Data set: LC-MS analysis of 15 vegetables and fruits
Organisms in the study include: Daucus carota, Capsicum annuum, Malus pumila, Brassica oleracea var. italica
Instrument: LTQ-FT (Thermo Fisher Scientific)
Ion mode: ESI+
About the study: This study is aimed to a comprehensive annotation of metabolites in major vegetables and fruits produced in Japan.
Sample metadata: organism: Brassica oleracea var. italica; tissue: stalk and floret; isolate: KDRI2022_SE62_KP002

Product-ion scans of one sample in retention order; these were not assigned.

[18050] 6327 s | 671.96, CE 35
strong (>30%): 525.46 614.99 623.08 626.03 628.29 643.41 653.56
medium (5-30%): 275.31 451.08 549.32 580.49 633.82 635.41 661.26

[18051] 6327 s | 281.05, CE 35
strong (>30%): 265.00
medium (5-30%): 249.03 262.80
weak (<5%): 253.11 266.14 271.49 272.29 280.86

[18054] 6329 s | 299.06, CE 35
strong (>30%): 280.91 290.11
medium (5-30%): 255.21 255.88 257.91 269.92 270.84 278.57 283.48 284.46 285.64 289.39 294.19 298.94

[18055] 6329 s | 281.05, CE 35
strong (>30%): 265.03
medium (5-30%): 249.06 262.79
weak (<5%): 266.14 267.14 272.34 280.71

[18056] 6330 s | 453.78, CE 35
strong (>30%): 363.79
medium (5-30%): 379.70 408.64 435.42 436.09 438.87
weak (<5%): 318.71 380.69 406.00 410.05 413.13 423.84 425.77 444.61

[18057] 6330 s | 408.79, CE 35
strong (>30%): 318.78
medium (5-30%): 364.01 365.01 368.07 390.58 399.62
weak (<5%): 319.85 362.03 365.78 379.59 389.83 391.21 400.48 408.70

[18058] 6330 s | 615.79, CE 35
strong (>30%): 535.72 554.12 554.93 585.10 588.45 595.26 597.63 601.59 604.11 607.47
medium (5-30%): 515.61 555.77 592.18 606.26

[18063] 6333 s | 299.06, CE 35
strong (>30%): 280.93 289.65 298.75
medium (5-30%): 253.08 254.97 257.77 258.88 268.29 270.77 276.45 279.52 285.00 287.06 290.85

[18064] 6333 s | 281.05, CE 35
strong (>30%): 264.99
medium (5-30%): 249.06 262.90 266.06
weak (<5%): 267.09

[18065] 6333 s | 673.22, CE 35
strong (>30%): 305.91 451.22 458.76 560.66 598.63 602.87 627.81 631.56 632.70 641.48 646.02 654.79 655.73 658.15

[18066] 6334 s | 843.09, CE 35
strong (>30%): 355.05 760.13 770.50 797.56 812.32 823.28 828.69
medium (5-30%): 518.12 703.10 726.66 743.25 763.54 815.47 824.39

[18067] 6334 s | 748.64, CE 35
strong (>30%): 609.81 633.55 703.50 704.66 708.10 730.44 739.29
medium (5-30%): 564.03 640.49 678.53 687.36 690.60 693.76 720.04

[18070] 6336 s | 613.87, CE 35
strong (>30%): 516.81 523.59 541.63 578.08
medium (5-30%): 423.16 533.75 545.67 568.42 570.74 576.93 584.47 596.06 600.56 606.65

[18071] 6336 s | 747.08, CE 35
strong (>30%): 703.52 715.07
medium (5-30%): 513.02 547.13 593.59 666.84 682.63 684.72 696.54 698.86 704.81 729.58 734.23 738.10

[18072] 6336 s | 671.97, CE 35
strong (>30%): 275.08 549.21 568.65 579.27 582.66 590.01 633.05 642.18 643.86 649.39 653.12 654.80 657.80 663.58

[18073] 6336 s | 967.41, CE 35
strong (>30%): 658.31 943.13
medium (5-30%): 887.71 907.89 945.52 949.21

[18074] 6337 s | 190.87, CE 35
strong (>30%): 172.73
weak (<5%): 148.97 162.97 181.52 190.82

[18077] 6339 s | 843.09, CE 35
strong (>30%): 693.29 709.29 763.65 765.68 777.96 782.63 787.62 792.33 796.34 820.64 827.64 835.96
medium (5-30%): 798.59 799.53

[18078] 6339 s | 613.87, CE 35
strong (>30%): 522.87 523.63 599.44 600.48
medium (5-30%): 454.63 544.13 568.51 572.71 576.26 586.22 592.08 593.32 608.85 610.89

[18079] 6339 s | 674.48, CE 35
strong (>30%): 593.50 598.18 633.63 642.90 665.88
medium (5-30%): 487.84 510.65 612.70 613.59 616.49 638.07 654.83 659.50 665.17

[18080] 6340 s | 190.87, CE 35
strong (>30%): 172.76
medium (5-30%): 190.78
weak (<5%): 135.10 148.87 163.03 174.87 181.90

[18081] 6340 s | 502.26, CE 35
strong (>30%): 411.99 422.78 432.32 457.74 458.77 462.50 474.78 481.94 484.99 487.09 487.80 493.18
medium (5-30%): 414.14 461.61

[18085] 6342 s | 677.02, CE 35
strong (>30%): 603.36 605.75 615.56 618.30 632.82 646.00 649.65 651.58 654.43 658.33 659.87 667.32 668.70 676.70

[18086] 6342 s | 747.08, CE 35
strong (>30%): 640.82 664.54 700.68 705.52 710.70 715.78 726.24 732.60 737.31
medium (5-30%): 566.27 618.08 683.82 688.63 721.43

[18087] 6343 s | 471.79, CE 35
strong (>30%): 373.89 391.83 392.61 407.01 428.89 431.63 433.83 449.05 453.04 454.13 458.27 471.70
medium (5-30%): 312.34 330.07

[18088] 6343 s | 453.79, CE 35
strong (>30%): 363.82
medium (5-30%): 379.94 408.18 408.87 438.99
weak (<5%): 373.82 381.38 425.18 431.05 435.20 436.04 441.33 444.50 453.64

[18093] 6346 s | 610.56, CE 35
strong (>30%): 536.57 569.17 570.76 573.22 579.91 589.23 592.79 596.74 598.90 605.71
medium (5-30%): 554.37 565.91 566.83 591.77

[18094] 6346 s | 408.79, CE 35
strong (>30%): 318.85
medium (5-30%): 363.98 364.81 388.49 390.89
weak (<5%): 275.95 319.82 365.78 368.09 380.38 395.80 399.44 400.44 408.60

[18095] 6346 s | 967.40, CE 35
strong (>30%): 930.72 944.26 967.80

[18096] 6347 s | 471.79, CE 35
strong (>30%): 199.97 203.11 385.04 391.73 427.36 431.47 435.29 440.60 444.26 449.34 453.51 462.25
medium (5-30%): 409.92 448.04
